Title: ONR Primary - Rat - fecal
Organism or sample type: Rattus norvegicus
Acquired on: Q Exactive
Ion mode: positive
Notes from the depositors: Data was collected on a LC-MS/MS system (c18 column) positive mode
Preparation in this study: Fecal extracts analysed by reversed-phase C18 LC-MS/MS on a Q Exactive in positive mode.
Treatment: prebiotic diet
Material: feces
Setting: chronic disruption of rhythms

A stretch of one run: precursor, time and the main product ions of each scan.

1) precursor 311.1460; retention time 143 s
65.022 5
78.943 5
86.097 11
87.862 5
91.911 6
266.034 11
293.188 7
311.145 100

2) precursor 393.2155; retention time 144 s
70.066 3
86.097 4
204.088 8
216.088 100
217.091 9
230.103 7
240.088 34
241.092 5
246.099 8
258.099 3
268.083 5
272.114 5
300.109 81
301.111 9
361.124 6
375.141 4

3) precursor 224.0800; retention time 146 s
67.055 9
125.015 84
126.019 2
138.995 3
141.010 3
151.031 3
153.070 3
154.078 3
163.031 9
165.010 5
179.062 63
180.066 3
189.047 10
206.073 11
207.057 100
208.061 6
224.084 21

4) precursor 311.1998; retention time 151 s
72.081 10
86.097 8
91.054 7
93.070 8
105.070 9
107.049 11
119.086 8
131.085 7
181.100 10
183.117 9
241.938 8
251.180 16
265.158 9
292.155 12
293.191 9
311.201 100

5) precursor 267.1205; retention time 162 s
81.900 5
117.057 5
203.106 6
220.904 6
234.111 19
235.115 6
248.903 7
249.087 5
267.121 100

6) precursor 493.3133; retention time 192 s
70.066 6
72.081 11
86.097 14
120.081 7
208.857 6
277.324 6
447.474 7
493.319 100

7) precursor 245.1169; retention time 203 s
69.070 36
81.070 7
85.040 45
86.097 20
97.065 24
113.071 6
120.081 18
121.065 10
121.089 54
126.092 6
133.065 9
143.086 6
147.044 84
149.060 94
161.096 77
171.117 6
185.096 16
185.132 10
194.118 19
195.121 7
199.113 10
199.149 7
200.145 8
201.090 6
215.107 10
217.171 7
227.107 18
245.120 100

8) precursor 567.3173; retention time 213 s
55.055 2
83.086 4
91.912 4
98.060 8
126.091 8
166.086 24
180.102 13
219.935 2
285.160 4
345.181 100
346.185 9
347.652 2
442.178 2
442.234 57
443.238 9
448.844 3
470.264 25
471.268 3
567.317 43

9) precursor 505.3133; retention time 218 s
56.069 6
69.969 6
91.913 8
100.122 7
143.086 7
164.210 8
180.102 10
370.275 8
505.315 100

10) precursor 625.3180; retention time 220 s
91.910 9
114.936 6
124.075 9
140.069 45
166.086 8
180.102 94
229.809 6
301.153 10
359.161 11
377.172 100
500.240 15
554.567 8

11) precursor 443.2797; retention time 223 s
85.065 10
93.070 8
95.086 15
105.070 12
107.085 12
111.081 9
113.096 32
119.085 15
121.101 15
145.101 9
150.102 31
157.101 11
159.080 10
197.132 10
211.111 9
221.132 9
267.175 12
277.094 9
333.256 9
361.252 14
379.264 69
380.267 12
380.652 8
397.276 10
407.258 15
425.268 100
426.273 11
443.283 76

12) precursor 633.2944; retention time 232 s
54.042 4
114.000 3
176.187 4
370.154 4
383.128 100
384.131 5
401.139 45
404.084 4
422.464 4
508.212 27
633.298 17

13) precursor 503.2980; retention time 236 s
91.914 7
121.101 10
185.132 6
299.173 7
337.912 9
345.145 29
346.149 11
413.399 8
415.184 7
443.145 8
485.290 10
503.292 100

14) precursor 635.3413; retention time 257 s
148.073 18
202.084 47
203.089 2
204.064 16
206.079 19
327.168 17
331.163 100
332.167 8

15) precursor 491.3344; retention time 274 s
78.108 3
82.945 3
83.086 3
84.081 4
91.913 4
95.086 4
109.101 4
128.071 7
130.086 7
155.020 3
165.811 3
193.971 3
244.768 4
491.334 100

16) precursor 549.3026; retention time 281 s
60.891 4
65.882 4
77.101 3
91.912 4
134.097 15
180.102 23
257.163 4
259.140 4
424.219 29
445.202 7
509.216 5
533.204 4
549.300 100

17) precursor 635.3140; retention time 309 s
164.047 6
180.101 7
206.050 4
224.060 18
242.070 6
254.069 5
331.137 23
343.141 12
349.144 100
350.148 8
361.145 5
367.155 24
372.160 2
385.143 8
456.216 10
510.229 14
635.317 6

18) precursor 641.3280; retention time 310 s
212.066 35
224.066 100
225.069 4
315.168 20
337.150 61
338.153 6
349.150 11
641.327 2

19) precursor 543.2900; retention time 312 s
53.911 3
54.969 3
62.997 3
69.938 3
206.123 4
211.096 15
278.863 4
279.267 4
299.241 4
355.189 100
356.193 8
525.315 4

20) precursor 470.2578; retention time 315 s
180.102 11
429.230 30
447.242 100
448.245 15

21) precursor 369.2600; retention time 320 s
81.070 3
109.100 2
121.102 3
135.117 3
145.101 2
159.116 3
195.092 2
210.168 2
279.187 2
295.366 2
305.141 2
323.150 2
369.261 100

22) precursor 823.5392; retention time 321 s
88.052 6
121.090 7
395.227 12
413.236 100
414.238 11
431.244 83
449.260 40
721.700 9
756.055 8

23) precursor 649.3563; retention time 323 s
91.913 6
140.068 7
148.074 26
166.983 4
189.088 3
190.084 29
202.084 100
232.094 4
281.163 6
304.302 4
313.152 24
315.168 69
316.174 4
325.152 5
327.168 29
384.802 4
492.247 7
617.331 14
629.566 4

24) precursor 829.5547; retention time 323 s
435.249 8
436.252 14
437.264 100
438.268 14

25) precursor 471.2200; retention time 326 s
80.948 56
81.070 3
95.086 3
107.086 2
109.101 5
119.085 3
121.101 3
133.101 2
165.091 2
413.266 8
429.232 7
435.248 100
436.251 16
447.242 21
448.242 11
453.341 3
465.252 10
466.255 5
471.225 7

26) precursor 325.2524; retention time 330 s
81.070 4
91.054 3
93.070 3
95.086 7
105.070 9
107.086 8
109.101 7
119.085 5
121.101 4
133.101 4
145.101 33
147.117 82
148.120 4
159.117 9
161.133 11
165.128 8
173.131 3
187.147 3
197.133 6
199.148 10
201.164 4
211.148 6
213.164 10
215.180 10
255.211 5
307.241 23
308.243 3
325.250 100

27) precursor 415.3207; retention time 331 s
55.055 13
69.070 18
81.070 36
93.070 9
95.086 34
97.101 39
105.070 10
107.085 47
109.101 17
119.086 41
121.101 33
133.101 28
135.117 37
143.106 9
145.102 40
147.117 41
159.117 47
161.132 62
165.091 18
173.132 13
187.149 16
199.148 11
201.163 10
213.163 19
255.210 33
273.222 32
285.259 10
397.311 100

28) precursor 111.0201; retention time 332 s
55.055 3
56.965 4
69.070 4
72.938 2
72.974 2
77.999 17
87.004 100
87.978 2
88.004 54
89.002 5
96.010 3
97.010 22

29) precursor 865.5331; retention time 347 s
80.948 100
82.945 30
435.250 8
437.264 22
438.271 3
473.241 31
473.315 3
474.246 4
475.240 4

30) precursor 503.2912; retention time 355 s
324.230 20
369.251 5
395.267 6
439.293 100
440.297 15
485.362 5
503.292 75

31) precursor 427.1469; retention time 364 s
81.070 3
93.070 2
95.086 3
109.102 4
149.096 21
296.296 2
359.160 100
360.162 14

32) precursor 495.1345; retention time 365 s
55.075 3
76.953 2
91.915 3
95.085 3
145.101 4
155.853 3
227.981 3
253.198 3
276.900 3
282.013 3
358.103 2
359.159 100
360.163 11
423.326 5
427.148 6

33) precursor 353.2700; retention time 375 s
59.917 4
60.077 4
80.948 10
90.977 18
91.914 6
169.199 5
249.257 6
323.954 5
332.352 4
334.833 5
353.267 100

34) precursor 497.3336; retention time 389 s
318.277 6
319.238 5
345.241 5
361.280 4
363.297 3
389.315 9
391.292 4
425.340 4
426.342 3
433.340 100
434.343 16

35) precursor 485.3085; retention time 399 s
59.886 3
92.021 3
183.174 3
258.079 3
485.306 100

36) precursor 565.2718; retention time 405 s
64.978 20
91.911 6
116.095 3
158.964 53
260.319 3
393.971 3
429.297 100
430.304 10

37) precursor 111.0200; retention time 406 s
55.055 2
56.965 3
69.045 2
70.942 4
77.999 13
87.004 100
88.004 91
89.002 15
91.913 3
96.009 10
97.010 40
98.007 7

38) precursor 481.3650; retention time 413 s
69.899 6
143.054 7
153.120 8
157.189 9
242.193 8
345.238 32
356.885 7
441.333 46
481.368 100

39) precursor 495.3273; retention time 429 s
66.023 3
71.075 3
107.103 3
115.037 14
137.100 3
157.048 19
343.226 6
361.188 3
403.283 5
469.293 4
495.334 100

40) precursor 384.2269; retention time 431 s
143.120 3
186.065 7
221.151 50
343.221 45
384.228 100

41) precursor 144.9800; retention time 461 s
62.930 18
103.956 12
121.966 100
144.982 5

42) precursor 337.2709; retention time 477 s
64.978 28
233.143 3
267.942 3
302.035 3
319.789 3
337.272 100

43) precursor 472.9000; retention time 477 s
64.978 100
90.977 11
123.117 6
142.885 6
157.875 5
158.964 6
200.952 83
270.709 6
386.081 7
413.873 5

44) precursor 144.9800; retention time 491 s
62.929 18
103.956 11
121.966 100
144.982 6

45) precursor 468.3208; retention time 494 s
95.932 6
319.261 23
468.320 100

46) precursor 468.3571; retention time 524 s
56.081 1
90.977 2
91.912 2
114.095 1
115.953 2
134.936 2
186.065 16
305.280 8
331.342 2
468.358 100

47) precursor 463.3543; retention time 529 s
51.071 3
53.961 3
55.899 3
64.978 3
80.052 3
90.977 6
91.911 5
311.235 15
358.211 4
385.207 4
463.355 100

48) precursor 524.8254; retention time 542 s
55.937 4
58.028 4
80.015 5
123.904 5
176.056 5
184.889 100
252.877 63
258.261 5
320.864 31

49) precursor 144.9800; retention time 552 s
62.929 18
103.956 12
121.966 100
144.982 6

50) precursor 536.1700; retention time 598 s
73.047 13
91.057 23
149.045 19
167.056 45
195.970 7
221.084 3
223.064 6
225.043 5
239.095 9
263.958 5
281.051 12
283.031 5
299.061 100
300.062 13
331.946 3
344.977 15
345.974 3
359.029 7
415.039 9

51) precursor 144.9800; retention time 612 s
62.930 18
103.956 12
121.966 100
144.982 5
